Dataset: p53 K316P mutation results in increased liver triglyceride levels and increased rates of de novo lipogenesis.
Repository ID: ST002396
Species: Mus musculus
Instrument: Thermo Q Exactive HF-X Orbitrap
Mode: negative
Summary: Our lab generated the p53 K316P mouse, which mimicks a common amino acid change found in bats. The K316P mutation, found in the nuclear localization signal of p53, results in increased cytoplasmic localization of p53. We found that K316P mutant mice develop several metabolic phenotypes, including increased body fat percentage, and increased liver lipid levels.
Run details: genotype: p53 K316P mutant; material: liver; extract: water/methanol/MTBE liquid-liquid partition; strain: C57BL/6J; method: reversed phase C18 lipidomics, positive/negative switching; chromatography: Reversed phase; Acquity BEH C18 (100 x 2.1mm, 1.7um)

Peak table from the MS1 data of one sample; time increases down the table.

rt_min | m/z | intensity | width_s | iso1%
15.26 | 469.2847 | 9.5e4 | 22 | -
15.28 | 308.9976 | 1.0e5 | 28 | -
15.28 | 387.0258 | 1.0e5 | 19 | -
15.28 | 383.0139 | 9.7e4 | 21 | -
15.28 | 421.2266 | 9.1e4 | 12 | -
15.28 | 446.9882 | 7.9e4 | 9 | -
15.28 | 281.0027 | 7.1e4 | 16 | -
15.30 | 218.7224 | 2.3e5 | 17 | -
15.30 | 485.2795 | 2.3e5 | 138 | -
15.30 | 376.9855 | 1.4e5 | 126 | -
15.30 | 295.1751 | 9.3e4 | 14 | -
15.30 | 448.9856 | 8.1e4 | 14 | -
15.30 | 459.0076 | 8.1e4 | 31 | -
15.30 | 361.0097 | 8.0e4 | 8 | -
15.32 | 254.9865 | 2.0e5 | 37 | -
15.32 | 298.0723 | 1.2e5 | 67 | -
15.32 | 329.0033 | 1.1e5 | 20 | -
15.32 | 481.0109 | 1.1e5 | 18 | -
15.32 | 502.9954 | 9.1e4 | 13 | -
15.32 | 323.1900 | 8.8e4 | 22 | -
15.32 | 475.0008 | 8.8e4 | 18 | -
15.32 | 419.0125 | 7.3e4 | 9 | -
15.32 | 366.9814 | 6.4e4 | 8 | -
15.34 | 500.0422 | 1.2e5 | 12 | -
15.34 | 465.0168 | 1.0e5 | 18 | -
15.34 | 250.9944 | 9.7e4 | 7 | -
15.34 | 419.0331 | 8.1e4 | 11 | -
15.36 | 827.5652 | 1.4e5 | 40 | -
15.36 | 673.4827 | 1.4e5 | 41 | -
15.36 | 583.0400 | 1.1e5 | 16 | -
15.36 | 305.0025 | 1.0e5 | 9 | -
15.36 | 475.0197 | 1.0e5 | 7 | -
15.36 | 363.0064 | 9.1e4 | 17 | -
15.36 | 451.0194 | 8.0e4 | 9 | -
15.39 | 889.6023 | 4.0e5 | 94 | -
15.39 | 903.1156 | 2.3e5 | 77 | -
15.39 | 1455.2051 | 1.7e5 | 7 | 122
15.39 | 459.0267 | 1.3e5 | 24 | -
15.39 | 397.0104 | 1.1e5 | 12 | -
15.39 | 327.0060 | 1.1e5 | 9 | -
15.39 | 515.0135 | 1.1e5 | 19 | -
15.41 | 519.0268 | 1.5e5 | 104 | -
15.41 | 634.6596 | 1.4e5 | 22 | -
15.41 | 1476.9981 | 1.3e5 | 21 | -
15.41 | 1865.9418 | 1.1e5 | 19 | -
15.41 | 406.9946 | 1.1e5 | 21 | -
15.41 | 373.0688 | 1.1e5 | 11 | -
15.41 | 1165.9908 | 9.8e4 | 14 | -
15.41 | 353.0042 | 9.2e4 | 16 | -
15.41 | 375.0064 | 7.4e4 | 12 | -
15.41 | 229.0719 | 7.3e4 | 19 | -
15.43 | 960.8978 | 3.0e5 | 5 | -
15.43 | 485.0043 | 1.5e5 | 10 | -
15.43 | 1228.8306 | 1.3e5 | 11 | -
15.43 | 708.6530 | 1.3e5 | 15 | -
15.43 | 529.0305 | 1.3e5 | 22 | -
15.43 | 1403.9956 | 1.2e5 | 22 | -
15.43 | 861.6122 | 1.1e5 | 14 | -
15.43 | 909.0367 | 1.0e5 | 11 | -
15.45 | 863.5540 | 2.8e5 | 14 | -
15.45 | 790.5411 | 2.2e5 | 119 | -
15.45 | 1185.8348 | 1.4e5 | 67 | -
15.45 | 648.6756 | 1.3e5 | 26 | -
15.45 | 458.9890 | 1.2e5 | 19 | -
15.45 | 648.0478 | 1.2e5 | 15 | -
15.45 | 495.0072 | 1.1e5 | 15 | -
15.45 | 302.9873 | 9.7e4 | 26 | -
15.45 | 491.0136 | 9.5e4 | 7 | -
15.45 | 431.0126 | 9.1e4 | 8 | -
15.45 | 218.9881 | 9.0e4 | 18 | -
15.45 | 346.9938 | 7.1e4 | 8 | -
15.45 | 473.0424 | 7.0e4 | 17 | -
15.48 | 1141.0477 | 1.5e5 | 5 | -
15.48 | 499.0203 | 1.2e5 | 23 | -
15.48 | 829.8781 | 1.2e5 | 22 | -
15.48 | 1623.2205 | 1.1e5 | 7 | -
15.50 | 770.5715 | 1.2e5 | 37 | -
15.50 | 320.9974 | 1.2e5 | 8 | -
15.50 | 573.3322 | 1.2e5 | 28 | -
15.50 | 368.9791 | 1.0e5 | 19 | -
15.50 | 307.0000 | 9.9e4 | 8 | -
15.50 | 374.9884 | 9.6e4 | 30 | -
15.52 | 675.7035 | 2.6e5 | 35 | -
15.52 | 744.5546 | 1.2e5 | 14 | -
15.52 | 338.9878 | 1.2e5 | 36 | -
15.52 | 605.0030 | 1.1e5 | 12 | -
15.52 | 1725.2481 | 1.1e5 | 15 | -
15.52 | 347.0125 | 9.5e4 | 28 | -
15.52 | 488.9981 | 8.7e4 | 25 | -
15.55 | 689.7190 | 3.3e5 | 44 | -
15.55 | 661.6877 | 2.8e5 | 45 | 60
15.55 | 1778.2002 | 2.7e5 | 53 | 94
15.55 | 647.6724 | 2.2e5 | 47 | -
15.55 | 831.5975 | 1.7e5 | 67 | -
15.55 | 464.9982 | 9.3e4 | 33 | -
15.55 | 385.0109 | 7.5e4 | 11 | -
15.57 | 977.1434 | 1.6e5 | 29 | -
15.57 | 738.5088 | 1.5e5 | 61 | -
15.57 | 843.0650 | 1.5e5 | 31 | -
15.57 | 760.8010 | 1.4e5 | 34 | -
